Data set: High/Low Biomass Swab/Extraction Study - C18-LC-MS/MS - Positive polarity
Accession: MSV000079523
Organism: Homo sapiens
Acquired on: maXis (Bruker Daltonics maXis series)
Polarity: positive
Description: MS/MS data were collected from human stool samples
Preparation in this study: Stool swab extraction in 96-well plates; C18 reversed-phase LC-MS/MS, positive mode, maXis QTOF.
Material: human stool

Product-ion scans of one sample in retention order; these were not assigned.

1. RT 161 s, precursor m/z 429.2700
415.254 17
255.132 10
251.128 6
229.075 7
216.146 19
215.139 100
197.127 16
184.073 45
173.134 9
172.135 61
155.126 6
154.123 30
133.087 6
104.105 9

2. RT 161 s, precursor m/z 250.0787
250.078 100
247.083 44
241.077 24
229.078 31
195.104 29
193.064 30
188.115 19
175.101 21
172.132 52
163.052 18
159.079 19
154.121 27
134.024 19
107.049 24

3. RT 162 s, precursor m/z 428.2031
428.206 100
410.203 14
381.906 9
254.100 16
251.155 12
251.128 14
229.071 11
219.104 11
215.140 45
184.074 87
173.135 12
172.133 30
140.115 9
104.107 56

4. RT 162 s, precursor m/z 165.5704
154.050 67
153.075 58
145.022 60
143.997 72
134.065 55
133.069 63
128.160 64
127.044 70
125.985 83
125.077 68
123.975 75
123.080 74
109.065 60
84.959 100

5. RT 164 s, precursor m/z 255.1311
255.129 27
240.193 14
239.146 18
237.111 24
228.089 13
197.077 16
195.099 100
195.034 17
186.044 14
179.055 16
163.074 20
137.096 16
95.049 22
91.056 19

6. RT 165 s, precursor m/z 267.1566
267.156 55
265.140 6
250.117 17
249.144 9
249.112 100
231.099 8
219.103 6
204.081 8
203.070 13
187.074 11
173.060 7
161.098 8
159.083 10
131.086 8

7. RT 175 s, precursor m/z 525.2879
525.289 100
507.097 8
411.131 8
337.109 10
309.175 10
284.159 11
283.153 16
281.143 10
267.153 9
265.141 13
261.113 13
220.106 10
219.103 22
181.049 17

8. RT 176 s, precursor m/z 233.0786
233.078 100
223.094 15
221.079 12
211.052 13
205.044 12
188.040 12
183.073 12
173.090 12
134.056 12
128.990 12
113.062 12
112.090 14
105.033 24
86.096 13

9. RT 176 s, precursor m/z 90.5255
88.231 11
88.020 100
87.841 28
79.018 93

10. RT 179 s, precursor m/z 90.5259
88.689 12
88.384 7
88.023 100
81.519 37
79.015 50

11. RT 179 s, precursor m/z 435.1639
435.162 74
419.136 53
418.157 94
417.146 84
417.087 79
305.689 47
263.095 100
243.176 49
235.104 55
234.079 56
233.083 52
221.117 71
181.051 47
167.071 93

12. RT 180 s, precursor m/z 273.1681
273.169 100
255.169 11
239.039 9
234.104 8
230.084 8
229.147 8
228.198 11
221.123 8
214.064 8
206.088 8
194.094 9
169.114 8
143.008 8
128.109 8

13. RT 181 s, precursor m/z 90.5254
88.186 24
88.025 100
79.760 13
79.017 75

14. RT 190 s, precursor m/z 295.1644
295.166 100
277.154 22
273.275 6
217.097 6
214.084 6
203.110 6
177.072 8
173.114 7
153.090 6
139.049 35
129.053 6
119.089 6
115.058 6
97.027 6

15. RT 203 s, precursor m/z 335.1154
327.142 13
325.124 13
321.108 12
301.211 13
279.137 12
249.047 15
237.070 15
231.072 29
230.070 100
228.083 13
216.819 12
160.988 21
149.062 13
105.032 30

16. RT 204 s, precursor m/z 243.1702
227.128 97
225.141 18
209.118 58
207.137 27
200.164 100
191.109 49
183.157 31
182.156 68
181.122 46
171.002 20
163.110 75
153.126 23
148.054 18
111.043 43

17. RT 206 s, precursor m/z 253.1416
253.140 100
235.176 43
234.046 28
221.090 30
219.101 35
211.076 27
195.096 68
181.100 27
179.072 28
177.084 27
163.075 54
160.055 35
126.102 29
123.082 27

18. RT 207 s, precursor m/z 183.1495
162.058 50
161.046 46
159.971 56
159.046 43
156.137 99
155.109 51
141.959 88
123.113 41
123.080 100
123.040 62
112.031 42
107.080 41
105.033 52
95.084 48

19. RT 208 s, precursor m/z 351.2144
351.215 100
349.192 12
349.169 17
333.235 11
333.202 13
332.222 8
314.214 15
285.151 8
277.107 7
262.176 9
235.095 12
188.147 7
180.947 8
148.103 7

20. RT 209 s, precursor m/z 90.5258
90.527 64
88.024 100
87.834 8
79.017 66

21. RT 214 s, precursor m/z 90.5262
90.524 27
88.519 45
88.037 47
88.022 94
86.506 54
85.516 46
81.520 45
79.363 17
79.017 100
77.226 4

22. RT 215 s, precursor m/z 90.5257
88.113 17
88.023 100
86.521 46
80.397 11
79.019 45
76.513 30

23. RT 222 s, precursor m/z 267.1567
267.157 100
250.111 16
249.184 23
222.156 16
218.120 19
218.088 17
217.093 16
209.117 23
209.078 19
192.086 17
186.112 16
183.052 18
174.061 18
83.052 18

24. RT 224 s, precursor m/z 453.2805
453.279 100
451.268 56
435.267 19
415.196 14
371.170 14
363.674 18
249.112 16
239.156 14
236.100 13
230.105 14
225.116 12
164.118 12
109.062 12
107.052 15

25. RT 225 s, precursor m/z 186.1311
186.130 35
181.123 15
169.117 16
165.090 19
164.064 18
163.114 100
162.010 29
145.104 34
144.061 18
139.109 38
130.053 22
109.065 15
84.958 16
81.069 22

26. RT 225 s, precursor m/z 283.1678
275.145 40
265.152 100
229.165 43
225.112 44
216.105 44
197.167 42
178.168 37
164.090 41
121.081 37
111.117 37
109.100 41
107.050 85
105.072 42
105.037 46

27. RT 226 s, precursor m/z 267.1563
267.158 100
257.069 13
249.142 13
245.088 11
242.005 9
232.094 10
219.096 9
209.117 10
202.168 9
190.129 14
184.075 9
177.057 9
174.062 10
173.009 9

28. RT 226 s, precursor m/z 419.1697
401.160 90
383.149 45
343.116 44
265.111 69
261.114 35
235.098 96
229.150 40
223.093 44
217.086 84
205.150 36
205.088 100
173.059 66
167.069 60
108.091 34

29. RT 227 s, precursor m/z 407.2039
407.200 100
405.219 34
398.213 26
386.698 26
365.214 30
357.159 27
355.717 26
294.151 30
285.127 28
275.069 26
265.084 26
195.032 26
170.062 28
155.104 27

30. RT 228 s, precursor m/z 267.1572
267.157 100
257.117 18
250.148 18
231.139 18
214.093 18
209.111 30
192.086 17
188.067 19
151.116 25
146.058 23
137.061 18
99.114 20
96.864 17
86.988 17

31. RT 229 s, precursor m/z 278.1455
247.086 97
229.076 48
211.065 40
210.102 47
201.088 24
193.111 35
183.070 23
173.114 32
163.078 35
156.110 36
155.106 100
135.080 35
109.101 38
95.087 68

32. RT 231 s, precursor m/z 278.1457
274.049 30
237.060 100
213.082 33
209.119 30
209.053 29
183.030 29
167.042 31
151.045 28
149.022 58
139.072 29
105.036 47
97.101 31
95.053 30
91.056 33

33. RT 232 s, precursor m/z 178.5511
176.048 100
175.037 19
167.044 73
166.024 36
163.934 19
158.036 24
156.033 17
155.066 24
149.036 40
143.060 19
105.036 19
99.987 17
97.992 16
91.057 18

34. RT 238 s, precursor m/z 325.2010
325.198 61
323.252 33
307.191 36
291.113 39
289.179 100
282.699 38
260.148 35
246.112 38
213.096 34
209.158 62
181.059 58
167.109 38
125.071 35
123.080 34

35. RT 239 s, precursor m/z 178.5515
176.050 100
175.998 83
167.067 64
161.060 57
158.034 64
153.025 96
149.028 54
147.982 66
135.080 60
119.047 62
115.979 56
99.987 58
97.991 75
92.059 69

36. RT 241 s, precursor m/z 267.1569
267.156 100
249.142 31
246.117 22
235.117 21
223.135 23
223.084 21
222.185 31
205.161 21
198.134 28
190.041 22
163.100 27
122.028 23
105.038 23
95.086 22

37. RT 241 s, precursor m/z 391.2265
389.173 17
374.229 37
373.221 100
355.214 46
277.210 22
262.118 21
245.141 34
231.125 26
217.144 35
171.102 23
169.129 17
157.085 26
149.100 24
125.094 24

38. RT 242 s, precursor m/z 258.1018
245.096 34
243.753 31
236.091 27
228.104 31
226.127 36
225.149 26
200.076 30
173.161 38
164.081 76
163.075 47
151.113 33
139.049 26
106.040 30
105.034 100

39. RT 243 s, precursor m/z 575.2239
572.339 12
440.706 9
374.164 10
366.136 13
365.136 24
339.110 10
338.108 25
337.105 100
335.179 15
301.107 15
262.114 13
261.110 34
203.113 11
181.118 13

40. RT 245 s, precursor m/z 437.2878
437.287 100
435.270 26
419.278 10
414.196 8
352.138 8
345.111 8
342.192 9
275.147 16
268.110 8
265.068 10
217.146 8
205.044 8
155.105 8
137.091 8

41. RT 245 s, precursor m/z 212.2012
212.203 100
209.078 15
202.142 15
201.095 23
169.127 15
157.026 18
153.091 15
151.062 14
150.063 22
149.060 100
145.031 14
130.090 22
125.986 23
105.035 46

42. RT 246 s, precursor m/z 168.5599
166.056 49
157.051 11
151.025 7
149.014 5
147.033 6
133.087 5
133.034 5
133.017 9
122.021 5
115.007 33
112.991 5
106.038 16
105.033 100
96.996 13

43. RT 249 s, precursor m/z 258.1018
258.102 100
240.085 5
215.023 6
197.086 4
197.011 4
191.059 4
179.000 18
164.987 4
164.079 24
163.078 10
160.990 24
143.141 4
106.035 7
105.033 18

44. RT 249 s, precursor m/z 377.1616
375.176 7
359.245 7
305.251 5
295.081 6
262.113 7
261.116 7
259.103 6
258.102 100
217.144 12
213.038 5
193.077 6
179.006 6
160.992 12
107.084 7

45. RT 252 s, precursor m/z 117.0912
117.091 100
113.965 28
99.007 27

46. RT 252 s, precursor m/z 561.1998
516.203 11
515.195 36
444.659 8
341.092 48
325.093 11
324.084 18
323.082 100
320.161 10
295.084 25
277.078 15
261.108 14
179.001 18
161.994 9
160.991 27

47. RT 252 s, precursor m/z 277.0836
258.253 57
258.103 100
235.121 54
222.200 63
219.099 61
214.064 63
197.011 72
196.102 49
191.147 52
178.999 52
149.029 62
139.077 55
111.124 60
105.035 69

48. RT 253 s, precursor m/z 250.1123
250.113 100
238.102 34
229.091 36
228.062 40
214.122 34
189.122 34
189.094 46
171.104 36
163.105 42
153.048 43
139.110 34
125.097 37
124.083 40
105.034 44

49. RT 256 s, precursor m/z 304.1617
304.165 61
295.152 60
277.071 42
273.109 48
245.110 73
229.096 39
213.091 38
211.064 61
201.109 42
178.999 56
174.049 42
160.991 100
113.062 54
83.084 62

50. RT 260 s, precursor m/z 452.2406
450.253 10
434.246 9
433.252 14
398.689 8
335.124 9
330.141 10
270.044 8
262.112 15
261.109 100
260.101 11
259.097 12
198.073 8
149.058 9
135.080 8

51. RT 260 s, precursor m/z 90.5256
90.525 43
88.427 9
88.023 100
85.518 40
81.519 34
79.513 43
79.018 44

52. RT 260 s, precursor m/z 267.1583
267.156 100
249.145 18
249.133 22
249.052 20
245.070 20
241.183 18
238.136 18
237.097 21
208.105 19
205.045 19
204.117 17
197.061 18
191.016 18
138.073 22

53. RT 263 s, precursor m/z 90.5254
88.875 31
88.023 99
87.001 39
79.075 16
79.019 100

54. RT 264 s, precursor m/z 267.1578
267.156 100
260.142 20
259.149 23
255.114 17
251.130 17
249.150 22
239.199 18
232.140 17
231.132 17
228.062 21
220.092 22
209.153 20
183.138 17
99.048 20

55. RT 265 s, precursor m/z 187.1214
181.131 40
177.010 47
176.117 47
171.095 52
164.115 44
163.136 44
163.117 55
155.074 43
146.990 59
145.996 49
142.064 50
126.056 58
105.032 100
98.018 49

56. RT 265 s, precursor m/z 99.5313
97.033 48
97.007 56
91.024 46
88.022 100
79.017 54

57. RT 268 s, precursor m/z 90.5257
88.023 99
87.819 15
85.524 63
81.521 37
80.594 9
79.017 100

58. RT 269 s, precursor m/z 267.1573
267.155 100
249.153 21
248.102 17
244.104 18
231.139 16
229.186 17
223.111 17
213.067 16
181.120 17
156.170 18
147.992 17
134.063 17
123.082 18
102.095 17

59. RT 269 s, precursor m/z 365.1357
365.135 100
363.218 7
363.177 8
354.115 6
336.092 5
335.167 5
270.142 6
235.057 7
231.056 5
207.122 6
195.104 10
172.101 5
165.130 6
139.121 7

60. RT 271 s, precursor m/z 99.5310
99.530 100
99.013 73
